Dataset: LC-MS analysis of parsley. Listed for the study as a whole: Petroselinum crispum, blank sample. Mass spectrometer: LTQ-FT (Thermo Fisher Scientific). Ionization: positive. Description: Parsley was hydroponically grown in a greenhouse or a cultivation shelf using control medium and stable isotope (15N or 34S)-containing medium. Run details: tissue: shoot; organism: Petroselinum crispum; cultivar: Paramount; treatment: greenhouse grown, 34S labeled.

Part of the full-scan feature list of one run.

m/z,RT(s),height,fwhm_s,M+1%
552.535,3355,2.3e4,27,-
690.661,3355,2.3e4,33,-
578.187,3357,3.4e4,19,41
597.102,3357,2.6e4,31,-
1048.311,3361,3.8e4,19,65
526.246,3361,2.2e4,19,-
821.250,3365,4.0e4,15,39
418.207,3368,3.7e4,17,20
1169.429,3374,1.0e5,13,56
831.235,3376,4.0e4,15,43
636.162,3387,3.4e4,19,62
952.239,3387,2.9e4,15,-
644.148,3389,5.4e4,17,65
494.167,3389,5.4e4,11,-
526.228,3391,4.1e4,15,-
480.467,3391,3.0e4,15,-
453.118,3391,2.6e4,17,-
680.303,3393,1.0e5,15,35
639.170,3393,5.7e4,25,31
271.081,3393,5.2e4,21,-
581.599,3393,5.2e4,15,-
655.145,3393,4.9e4,27,34
1233.294,3393,4.2e4,17,76
1337.384,3393,3.0e4,15,84
471.130,3393,2.9e4,23,-
741.227,3393,2.4e4,16,-
678.307,3396,5.7e4,15,47
650.019,3396,4.6e4,8,-
1069.266,3396,3.6e4,19,61
480.453,3396,3.6e4,16,-
552.518,3396,3.5e4,12,-
1357.411,3396,2.7e4,15,69
417.119,3396,2.5e4,19,-
494.167,3398,6.3e4,12,30
923.286,3398,5.7e4,15,55
1106.356,3400,5.5e4,14,48
662.247,3400,3.8e4,18,46
1105.052,3400,3.0e4,7,-
613.914,3402,3.0e4,17,-
599.178,3402,2.6e4,20,-
634.178,3402,2.6e4,14,-
865.243,3404,7.7e4,11,31
850.075,3404,2.5e4,16,-
490.172,3406,1.0e5,23,27
581.610,3406,6.7e4,12,-
526.219,3406,6.2e4,10,-
650.034,3406,6.0e4,19,-
613.922,3406,5.3e4,10,-
690.658,3406,4.6e4,16,-
736.701,3406,4.4e4,17,-
480.461,3406,4.4e4,14,-
552.530,3406,4.0e4,17,-
1105.036,3406,3.6e4,18,-
479.156,3406,3.4e4,12,-
442.026,3406,3.3e4,14,-
1241.326,3406,3.3e4,12,59
409.286,3406,3.2e4,37,-
850.035,3406,2.9e4,16,-
381.056,3406,2.7e4,27,-
453.120,3406,2.7e4,22,-
356.475,3406,2.6e4,19,-
559.116,3406,2.6e4,12,-
334.872,3406,2.6e4,35,-
920.870,3406,2.3e4,36,-
1048.312,3408,8.0e4,18,63
703.189,3408,2.8e4,20,-
1405.371,3408,2.4e4,12,-
650.061,3410,6.5e4,16,-
552.555,3410,4.9e4,32,-
736.733,3410,4.8e4,19,-
1105.077,3410,3.8e4,21,-
519.114,3410,3.5e4,23,-
643.152,3412,6.1e4,25,36
526.221,3412,5.3e4,6,-
356.480,3412,2.5e4,12,-
334.876,3412,2.4e4,26,-
381.064,3412,2.3e4,23,-
578.178,3414,1.1e5,40,-
581.632,3414,7.5e4,8,-
526.241,3414,7.4e4,12,-
613.945,3414,5.5e4,12,-
480.485,3414,5.0e4,16,-
1185.289,3414,4.1e4,23,46
956.247,3414,3.3e4,23,-
381.075,3414,3.2e4,21,-
409.303,3414,3.0e4,21,-
971.249,3414,2.9e4,29,-
502.324,3414,2.9e4,21,-
559.117,3414,2.8e4,26,-
356.490,3414,2.7e4,21,-
1227.856,3414,2.4e4,21,-
1004.617,3414,2.4e4,17,-
413.101,3415,5.5e4,33,26
542.139,3415,4.2e4,14,-
809.207,3415,3.6e4,25,-
395.083,3415,3.4e4,25,-
442.046,3415,3.0e4,23,-
562.153,3415,2.7e4,27,-
415.112,3415,2.7e4,19,-
480.475,3417,5.5e4,27,-
552.545,3417,5.4e4,16,-
736.719,3417,5.2e4,19,-
560.135,3417,4.9e4,30,-
792.198,3417,4.1e4,23,-
953.192,3417,3.8e4,27,-
1105.058,3417,3.7e4,38,-
576.142,3417,3.6e4,29,36
850.053,3417,3.5e4,19,-
789.337,3417,2.9e4,10,-
920.890,3417,2.6e4,26,-
183.086,3417,2.6e4,34,-
391.285,3417,2.5e4,13,-
1347.331,3419,8.2e4,25,57
625.142,3419,6.5e4,25,-
607.131,3419,6.4e4,25,31
581.128,3419,3.9e4,40,-
356.483,3419,3.4e4,27,-
413.092,3419,3.3e4,32,-
1139.269,3419,3.2e4,28,57
381.067,3419,3.1e4,21,-
576.187,3419,3.0e4,36,30
579.180,3419,2.6e4,20,-
619.186,3419,2.4e4,26,-
789.158,3422,1.0e5,27,36
650.047,3422,6.9e4,17,-
604.204,3422,6.4e4,27,-
613.934,3422,6.2e4,17,-
552.540,3422,5.3e4,14,-
771.179,3422,5.1e4,28,32
1117.172,3422,4.6e4,25,67
1381.301,3422,4.1e4,22,-
395.085,3422,3.7e4,16,-
442.035,3422,3.3e4,25,-
409.294,3422,3.2e4,17,-
1121.300,3422,2.9e4,25,33
359.077,3422,2.8e4,29,-
334.878,3422,2.6e4,22,-
705.184,3422,2.5e4,23,-
396.086,3422,2.3e4,27,-
526.231,3424,7.1e4,17,-
789.132,3424,4.0e4,27,34
935.227,3424,3.7e4,23,50
502.312,3424,2.6e4,17,-
315.742,3424,2.4e4,25,-
526.198,3425,7.9e4,14,-
1349.338,3425,3.1e4,23,-
1134.247,3427,8.0e4,32,57
613.920,3427,3.7e4,22,-
613.910,3427,3.5e4,9,-
650.022,3427,3.4e4,9,-
552.521,3427,2.8e4,9,-
1134.193,3427,2.7e4,32,71
1155.242,3427,2.6e4,32,58
597.102,3429,6.3e4,40,-
586.105,3429,3.8e4,26,-
581.638,3431,5.7e4,12,-
613.949,3431,4.5e4,14,-
865.176,3431,4.2e4,28,71
480.485,3431,4.0e4,14,-
736.735,3431,3.4e4,12,-
552.557,3431,3.4e4,12,-
857.190,3431,2.6e4,10,61
1144.246,3431,2.3e4,12,94
578.119,3435,2.8e4,18,64
631.278,3435,2.3e4,16,-
721.199,3437,7.1e4,17,35
309.097,3450,3.7e4,19,25
801.225,3454,2.7e4,17,43
1191.285,3456,6.6e4,17,64
803.218,3463,7.2e4,22,45
733.198,3472,3.5e4,18,37
857.250,3474,5.3e4,18,44
835.266,3483,7.4e4,15,46
439.357,3489,2.5e4,15,29
601.266,3491,7.3e4,15,32
819.271,3498,4.9e4,15,46
306.105,3500,2.7e4,9,9
897.318,3504,2.6e4,15,49
309.097,3511,1.1e5,19,15
494.237,3511,6.7e4,13,31
492.242,3511,3.6e4,13,25
473.144,3511,3.2e4,19,24
962.308,3511,3.0e4,15,52
469.236,3513,8.6e4,11,46
468.238,3513,4.1e4,11,42
420.223,3515,4.7e4,21,22
801.224,3517,2.7e4,15,42
663.303,3519,4.9e4,17,35
859.266,3528,4.7e4,15,41
444.299,3547,2.4e4,18,33
471.150,3550,2.7e4,22,25
617.186,3552,4.9e4,22,34
453.139,3552,3.8e4,22,24
801.223,3554,1.1e5,16,35
781.198,3554,4.5e4,18,47
952.360,3554,2.6e4,16,57
466.312,3554,2.5e4,16,54
859.265,3567,2.4e4,20,40
765.224,3574,2.7e4,18,40
801.260,3583,2.3e4,16,40
436.124,3588,3.2e4,24,22
395.097,3590,8.9e4,27,18
1134.309,3590,3.4e4,92,63
1117.283,3590,3.1e4,89,-
413.108,3590,2.8e4,24,19
309.133,3599,2.3e4,13,-
675.359,3603,2.6e4,13,39
703.187,3628,3.2e4,42,36
1048.308,3628,2.4e4,103,-
645.292,3635,8.1e4,17,40
391.284,3638,2.3e4,506,-
953.235,3640,2.6e4,42,47
867.234,3664,2.4e4,31,43
653.150,3668,2.8e4,17,35
935.354,3688,3.5e4,19,42
828.422,3711,6.3e4,15,40
793.385,3711,3.1e4,15,42
989.785,3716,3.2e4,157,17
989.535,3721,3.2e4,173,-
183.086,3724,2.3e4,178,8
990.035,3729,2.5e4,145,-
919.113,3757,3.1e4,92,-
1111.872,3760,5.7e4,82,-
989.035,3760,2.5e4,151,-
1112.121,3762,9.4e4,90,72
1148.640,3762,9.3e4,95,81
918.912,3762,2.3e4,64,-
244.191,3765,3.4e4,15,16
1148.390,3767,6.1e4,108,-
1148.141,3767,3.4e4,110,-
919.513,3770,2.7e4,69,-
889.898,3773,2.5e4,64,35
1148.890,3775,8.6e4,110,17
890.098,3775,2.9e4,71,-
890.298,3780,3.0e4,77,-
919.313,3783,3.2e4,76,-
1149.392,3786,4.3e4,110,-
1036.507,3803,4.4e4,23,51
995.785,3813,3.5e4,58,140
1329.378,3816,2.5e4,63,-
1329.044,3819,4.4e4,60,-
996.035,3819,4.4e4,63,125
1327.046,3819,2.5e4,66,169
1328.711,3822,5.4e4,58,-
316.285,3822,3.3e4,13,18
1328.378,3829,5.9e4,65,-
995.536,3829,2.4e4,44,-
183.086,3832,2.4e4,60,-
183.086,3856,2.4e4,72,-
1006.496,3858,3.4e4,34,54
705.182,3858,3.3e4,21,40
1118.549,3866,2.3e4,12,51
887.437,3914,2.4e4,17,47
705.182,3919,2.4e4,28,39
649.343,3931,9.2e4,16,31
631.333,3931,3.1e4,16,32
538.263,3933,2.7e4,31,35
469.280,3933,2.5e4,16,23
1004.480,3938,6.2e4,26,48
1002.484,3940,3.2e4,28,53
929.447,3966,2.7e4,17,51
1018.496,3990,2.8e4,26,54
318.300,3995,1.2e5,15,16
183.086,4029,2.4e4,179,9
930.479,4029,2.3e4,17,54
822.448,4032,4.5e4,47,44
957.442,4032,2.3e4,20,52
1017.586,4034,5.9e4,106,-
769.400,4034,3.6e4,44,44
1017.335,4042,5.1e4,108,93
1356.780,4042,3.7e4,113,17
1356.111,4054,3.4e4,123,-
1356.446,4064,4.9e4,101,28
843.447,4069,3.6e4,18,44
1018.087,4069,3.2e4,108,-
1017.085,4074,2.6e4,98,-
183.086,4077,2.4e4,66,12
1210.151,4079,7.2e4,84,-
1210.401,4082,7.5e4,87,23
1209.651,4084,2.7e4,82,-
622.365,4089,8.4e4,19,20
666.391,4089,4.9e4,19,24
1211.153,4089,3.2e4,84,-
578.339,4091,7.3e4,19,22
1210.652,4091,7.2e4,79,-
1210.902,4091,4.5e4,84,-
534.312,4093,8.7e4,21,18
1209.901,4098,4.7e4,82,-
402.234,4108,7.0e4,22,16
583.255,4136,3.1e4,18,39
1002.785,4141,6.5e4,26,87
1002.535,4143,4.6e4,26,170
1002.286,4143,3.0e4,28,-
183.086,4143,2.6e4,145,-
956.495,4164,3.9e4,17,56
579.316,4196,3.2e4,55,-
632.364,4201,5.2e4,53,33
597.327,4203,3.1e4,53,38
637.320,4203,2.2e4,55,35
550.258,4224,9.2e4,17,26
1092.818,4231,9.3e4,22,7
183.086,4231,2.3e4,38,-
228.196,4234,8.3e4,32,16
1091.816,4234,5.1e4,22,-
956.495,4241,3.9e4,17,45
583.255,4284,6.4e4,17,32
218.053,4316,4.7e4,12,6
581.594,4324,2.3e4,14,-
659.364,4326,8.5e4,16,33
497.311,4326,5.3e4,16,31
353.268,4326,5.0e4,18,20
515.321,4326,2.8e4,16,30
699.356,4326,2.3e4,20,43
418.223,4373,2.5e4,32,27
432.238,4375,3.9e4,28,23
425.136,4379,4.5e4,34,23
209.081,4379,3.0e4,21,10
266.233,4388,5.9e4,32,-
249.206,4390,4.7e4,37,15
615.404,4398,8.1e4,24,46
990.600,4399,5.2e4,16,52
504.306,4399,2.3e4,20,37
995.555,4401,2.8e4,20,62
509.272,4405,4.8e4,24,35
525.246,4405,4.2e4,22,38
253.082,4408,1.1e5,8,12
650.033,4408,4.4e4,10,-
694.401,4409,7.3e4,16,33
253.080,4409,4.3e4,8,-
677.374,4409,3.5e4,14,38
480.453,4409,3.1e4,29,-
850.015,4409,2.3e4,20,-
255.091,4411,5.9e4,25,12
526.208,4411,5.2e4,14,-
581.596,4411,5.1e4,13,-
650.014,4411,4.7e4,15,-
613.905,4411,4.1e4,18,-
690.638,4411,3.8e4,15,-
552.518,4411,3.1e4,10,-
442.015,4411,2.5e4,21,-
789.301,4411,2.3e4,16,-
183.086,4411,2.3e4,43,-
581.568,4413,4.6e4,13,-
526.184,4413,4.3e4,17,-
649.988,4413,4.1e4,6,-
613.877,4413,3.7e4,11,-
480.428,4413,3.5e4,11,-
526.191,4413,2.9e4,8,-
736.653,4413,2.7e4,12,-
409.257,4413,2.5e4,8,-
441.996,4413,2.5e4,11,-
506.158,4413,2.3e4,19,27
480.459,4415,3.1e4,29,-
266.233,4415,2.3e4,67,-
581.611,4417,5.5e4,19,-
526.219,4417,5.3e4,13,-
613.923,4417,4.8e4,21,-
690.654,4417,4.2e4,25,-
480.465,4417,4.2e4,19,-
442.028,4417,2.9e4,19,-
850.032,4417,2.6e4,15,-
1105.027,4417,2.6e4,9,-
812.485,4419,6.1e4,17,37
505.154,4419,5.3e4,21,-
581.588,4419,4.7e4,15,-
650.026,4419,4.3e4,35,-
613.897,4419,3.6e4,21,-
480.446,4419,3.1e4,13,-
581.603,4421,4.7e4,37,-
613.914,4421,4.1e4,27,-
736.690,4421,2.8e4,26,-
476.277,4424,5.7e4,19,26
581.580,4424,4.5e4,7,-
526.197,4424,4.2e4,23,-
650.002,4424,4.1e4,19,-
690.623,4424,3.1e4,9,-
552.506,4424,3.0e4,17,-
480.439,4424,2.9e4,11,-
736.664,4424,2.6e4,25,-
552.521,4426,2.3e4,16,-
511.259,4428,2.9e4,19,33
366.190,4449,2.4e4,20,25
277.180,4453,3.1e4,23,19
517.354,4464,3.3e4,17,36
645.370,4470,3.5e4,21,29
601.344,4484,5.3e4,21,24
557.318,4505,6.9e4,19,19
183.086,4505,2.3e4,32,11
592.340,4507,4.1e4,21,16
615.405,4521,2.2e4,36,50
518.324,4527,9.3e4,21,25
513.291,4529,7.5e4,21,-
549.324,4535,3.1e4,21,-
569.258,4537,3.5e4,23,16
526.245,4537,3.4e4,10,-
334.129,4537,2.5e4,21,-
287.082,4537,2.5e4,8,-
480.485,4537,2.4e4,12,-
650.036,4541,3.5e4,6,-
613.923,4541,3.2e4,34,-
